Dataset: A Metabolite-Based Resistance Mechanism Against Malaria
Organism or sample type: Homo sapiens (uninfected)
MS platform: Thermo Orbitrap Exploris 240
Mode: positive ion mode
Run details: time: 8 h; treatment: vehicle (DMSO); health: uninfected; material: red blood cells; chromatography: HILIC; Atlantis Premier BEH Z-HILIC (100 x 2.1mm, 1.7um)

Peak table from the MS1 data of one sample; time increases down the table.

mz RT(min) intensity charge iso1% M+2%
259.1226 5.19 4.5e4 - - -
513.4179 5.19 4.4e4 - - -
294.1556 5.20 8.8e4 - - -
102.0908 5.20 7.9e4 - - -
462.3611 5.20 7.2e4 - - -
182.9848 5.20 6.5e4 - - -
237.0867 5.20 5.7e4 - - -
287.1538 5.20 5.3e4 - - -
204.0821 5.22 1.3e5 - - -
204.1645 5.22 1.1e5 - - -
243.2791 5.22 7.0e4 - - -
187.1259 5.22 5.3e4 - - -
684.1623 5.22 4.6e4 - - -
700.1366 5.23 8.5e4 - - -
204.2011 5.23 7.2e4 - - -
204.0983 5.23 6.8e4 - - -
125.1071 5.23 5.1e4 - - -
664.1601 5.23 4.8e4 - - -
294.2270 5.23 4.8e4 - - -
660.2131 5.23 4.7e4 - - -
131.1621 5.23 4.3e4 - - -
184.9853 5.25 3.2e5 - - -
201.1314 5.25 1.9e5 - - -
242.0787 5.25 9.6e4 - - -
151.0962 5.25 7.8e4 - - -
388.3163 5.25 5.1e4 - - -
83.0602 5.27 2.4e5 - - -
209.0915 5.27 1.1e5 - - -
160.0965 5.27 7.0e4 - - -
195.1224 5.28 4.0e5 - - -
374.3008 5.28 9.4e4 - - -
240.1519 5.28 6.5e4 - - -
364.3416 5.28 5.3e4 - - -
214.2525 5.28 5.2e4 - - -
420.3313 5.28 4.5e4 - - -
69.0446 5.28 4.5e4 - - -
171.1489 5.30 3.0e5 - - -
142.0861 5.30 1.1e5 - - -
159.1489 5.30 9.9e4 - - -
122.0706 5.30 4.8e4 - - -
